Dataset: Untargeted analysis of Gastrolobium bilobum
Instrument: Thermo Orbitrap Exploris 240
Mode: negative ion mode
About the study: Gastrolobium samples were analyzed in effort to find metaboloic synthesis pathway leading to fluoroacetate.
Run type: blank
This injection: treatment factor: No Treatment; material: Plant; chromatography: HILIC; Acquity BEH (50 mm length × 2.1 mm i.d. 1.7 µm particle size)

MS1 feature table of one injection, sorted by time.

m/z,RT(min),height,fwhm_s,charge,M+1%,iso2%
102.957,0.24,4.8e4,3,-,-,-
314.155,0.24,4.3e4,1,-,-,-
221.903,0.24,3.8e4,4,-,-,-
265.851,0.24,3.7e4,3,-,-,-
186.934,0.24,3.6e4,3,-,-,-
219.950,0.24,3.3e4,2,-,-,-
342.877,0.24,3.3e4,3,-,-,-
119.908,0.24,3.1e4,3,-,-,-
219.015,0.24,3.0e4,1,-,-,-
161.046,0.24,2.6e4,3,-,-,-
229.145,0.24,1.9e5,1,-,-,-
276.182,0.24,1.4e5,1,-,-,-
395.204,0.24,1.0e5,1,-,-,-
213.015,0.24,5.2e4,1,-,-,-
315.181,0.24,4.6e4,1,-,-,-
223.909,0.24,4.5e4,3,-,-,-
251.129,0.24,3.9e4,1,-,-,-
349.198,0.24,3.8e4,1,-,-,-
268.192,0.24,3.7e4,1,-,-,-
217.119,0.24,3.2e4,3,-,-,-
158.975,0.24,2.9e4,2,-,-,-
221.082,0.24,2.8e4,1,-,-,-
84.991,0.24,2.7e4,3,-,-,-
278.153,0.24,1.3e5,1,-,-,-
318.203,0.24,1.3e5,1,-,-,-
342.101,0.24,1.1e5,1,-,-,-
306.135,0.24,1.1e5,1,-,-,-
296.164,0.24,1.0e5,1,-,-,-
310.163,0.24,9.6e4,1,-,-,-
388.106,0.24,6.5e4,1,-,-,-
174.926,0.24,5.1e4,3,-,-,-
80.002,0.24,4.5e4,5,-,-,-
182.897,0.24,4.1e4,3,-,-,-
159.103,0.24,3.8e4,2,-,-,-
161.914,0.24,3.8e4,3,-,-,-
331.933,0.24,3.4e4,2,-,-,-
274.890,0.24,3.4e4,2,-,-,-
248.960,0.24,3.2e4,2,-,-,-
247.960,0.24,2.9e4,2,-,-,-
272.187,0.24,1.3e5,1,-,-,-
262.068,0.24,6.9e4,1,-,-,-
374.179,0.24,5.0e4,1,-,-,-
325.862,0.24,4.2e4,3,-,-,-
351.177,0.24,3.6e4,1,-,-,-
130.937,0.24,2.7e4,2,-,-,-
203.074,0.24,2.7e4,2,-,-,-
253.827,0.24,2.6e4,2,-,-,-
254.176,0.25,2.0e5,1,-,-,-
215.129,0.25,1.4e5,1,-,-,-
213.077,0.25,6.0e4,2,-,-,-
317.172,0.25,4.0e4,1,-,-,-
256.822,0.25,3.7e4,2,-,-,-
295.155,0.25,3.5e4,1,-,-,-
301.213,0.25,3.4e4,1,-,-,-
136.910,0.25,2.9e4,3,-,-,-
275.880,0.25,2.7e4,3,-,-,-
169.834,0.25,1.7e5,2,-,-,-
335.183,0.25,1.3e5,1,-,-,-
126.905,0.25,1.1e5,1,-,-,-
264.137,0.25,9.6e4,1,-,-,-
171.832,0.25,8.1e4,2,-,-,-
409.223,0.25,7.6e4,1,-,-,-
171.066,0.25,7.5e4,1,-,-,-
296.148,0.25,5.1e4,1,-,-,-
194.856,0.25,4.7e4,3,-,-,-
177.903,0.25,4.5e4,3,-,-,-
201.150,0.25,3.5e4,1,-,-,-
145.931,0.25,2.9e4,4,-,-,-
249.922,0.25,2.6e4,2,-,-,-
167.837,0.25,1.3e5,2,-,-,-
153.869,0.25,6.8e4,3,-,-,-
190.859,0.25,3.1e4,1,-,-,-
245.126,0.25,2.6e4,1,-,-,-
199.805,0.25,1.9e5,2,-,-,-
272.999,0.25,1.8e5,1,-,-,-
271.001,0.25,1.6e5,1,-,-,-
259.816,0.25,1.2e5,2,-,-,-
213.879,0.25,1.1e5,3,-,-,-
353.160,0.25,6.9e4,1,-,-,-
393.172,0.25,5.7e4,1,-,-,-
379.156,0.25,5.7e4,1,-,-,-
240.160,0.25,5.1e4,1,-,-,-
196.853,0.25,4.7e4,3,-,-,-
290.088,0.25,4.3e4,1,-,-,-
261.892,0.25,4.3e4,2,-,-,-
396.146,0.25,4.1e4,1,-,-,-
219.845,0.25,3.4e4,2,-,-,-
160.038,0.25,3.1e4,2,-,-,-
258.819,0.25,2.9e4,1,-,-,-
234.110,0.26,1.3e5,1,-,-,-
188.104,0.26,1.2e5,1,-,-,-
285.134,0.26,1.0e5,1,-,-,-
213.964,0.26,8.0e4,1,-,-,-
205.840,0.26,7.5e4,4,-,-,-
114.031,0.26,6.3e4,1,-,-,-
201.802,0.26,4.9e4,3,-,-,-
381.192,0.26,4.5e4,1,-,-,-
186.864,0.26,3.7e4,1,-,-,-
201.113,0.26,1.6e5,1,-,-,-
173.118,0.26,6.1e4,1,-,-,-
226.978,0.26,5.3e4,3,-,-,-
155.866,0.26,4.9e4,4,-,-,-
271.082,0.26,4.8e4,1,-,-,-
367.176,0.26,4.8e4,1,-,-,-
308.146,0.26,3.0e4,1,-,-,-
299.187,0.26,2.6e4,1,-,-,-
275.150,0.26,1.3e5,1,-,-,-
185.082,0.26,7.7e4,1,-,-,-
327.161,0.26,6.5e4,1,-,-,-
207.139,0.26,6.0e4,1,-,-,-
327.145,0.26,5.6e4,1,-,-,-
222.830,0.26,4.3e4,2,-,-,-
319.231,0.26,4.3e4,1,-,-,-
317.830,0.26,3.3e4,1,-,-,-
179.035,0.26,2.0e5,1,-,-,-
339.145,0.26,1.2e5,1,-,-,-
371.171,0.26,1.1e5,1,-,-,-
209.082,0.26,8.4e4,1,-,-,-
436.230,0.26,6.6e4,1,-,-,-
194.989,0.26,5.4e4,7,-,-,-
434.215,0.26,3.9e4,1,-,-,-
313.129,0.26,3.3e4,1,-,-,-
195.066,0.26,2.9e4,1,-,-,-
277.184,0.27,1.8e5,1,-,-,-
291.200,0.27,1.4e5,1,-,-,-
257.140,0.27,1.3e5,1,-,-,-
200.129,0.27,1.2e5,1,-,-,-
308.121,0.27,1.2e5,1,-,-,-
165.019,0.27,1.0e5,1,-,-,-
305.216,0.27,8.7e4,1,-,-,-
343.140,0.27,8.1e4,1,-,-,-
307.159,0.27,7.6e4,1,-,-,-
213.113,0.27,6.5e4,1,-,-,-
231.160,0.27,5.8e4,1,-,-,-
273.134,0.27,5.1e4,2,-,-,-
157.051,0.27,5.1e4,1,-,-,-
271.155,0.27,4.2e4,1,-,-,-
131.071,0.27,3.3e4,1,-,-,-
96.020,0.27,3.2e4,1,-,-,-
203.090,0.27,2.8e4,2,-,-,-
411.158,0.27,1.9e5,1,-,-,-
243.124,0.27,1.0e5,1,-,-,-
199.098,0.27,9.2e4,1,-,-,-
297.098,0.27,8.3e4,1,-,-,-
241.145,0.27,7.1e4,2,-,-,-
229.108,0.27,5.9e4,1,-,-,-
489.174,0.27,5.1e4,1,-,-,-
215.092,0.27,5.0e4,1,-,-,-
294.982,0.27,3.3e4,4,-,-,-
259.119,0.27,3.3e4,1,-,-,-
159.066,0.27,2.0e5,1,-,-,-
419.118,0.27,1.8e5,1,-,-,-
321.167,0.27,1.6e5,1,-,-,-
173.082,0.27,1.5e5,1,-,-,-
293.102,0.27,1.5e5,1,-,-,-
281.110,0.27,1.3e5,1,-,-,-
283.082,0.27,7.5e4,1,-,-,-
129.019,0.27,4.6e4,1,-,-,-
229.072,0.27,3.5e4,1,-,-,-
401.059,0.27,2.0e5,1,-,-,-
323.116,0.27,1.9e5,1,-,-,-
445.170,0.27,1.9e5,1,-,-,-
227.093,0.27,1.4e5,1,-,-,-
87.020,0.27,9.4e4,0,-,-,-
281.038,0.28,8.2e4,1,-,-,-
201.077,0.28,3.3e4,1,-,-,-
195.906,0.28,1.9e5,1,-,-,-
188.895,0.28,1.1e5,1,-,-,-
157.872,0.28,9.8e4,2,-,-,-
170.884,0.28,9.8e4,1,-,-,-
122.894,0.28,6.5e4,1,-,-,-
146.923,0.28,6.1e4,2,-,-,-
148.919,0.28,4.1e4,3,-,-,-
210.884,0.28,3.8e4,1,-,-,-
337.198,0.28,2.1e5,1,-,-,-
263.136,0.28,1.8e5,1,-,-,-
386.841,0.28,1.2e5,2,-,-,-
159.887,0.28,1.0e5,1,-,-,-
366.857,0.28,8.6e4,2,-,-,-
242.899,0.28,8.5e4,1,-,-,-
138.860,0.28,7.9e4,1,-,-,-
161.885,0.28,6.9e4,1,-,-,-
213.917,0.28,6.5e4,1,-,-,-
88.004,0.28,6.5e4,4,-,-,-
98.907,0.28,5.4e4,1,-,-,-
153.900,0.28,4.9e4,1,-,-,-
161.876,0.28,4.5e4,2,-,-,-
178.815,0.28,3.9e4,1,-,-,-
305.147,0.28,3.4e4,1,-,-,-
168.887,0.28,2.2e5,1,-,-,-
155.874,0.28,1.7e5,1,-,-,-
143.865,0.28,1.4e5,1,-,-,-
189.932,0.28,1.3e5,3,-,-,-
265.877,0.28,1.1e5,1,-,-,-
336.859,0.28,9.6e4,2,-,-,-
210.867,0.28,8.5e4,2,-,-,-
435.188,0.28,8.2e4,2,-,-,-
227.058,0.28,7.6e4,4,-,-,-
224.803,0.28,7.2e4,2,-,-,-
294.042,0.28,7.1e4,2,-,-,-
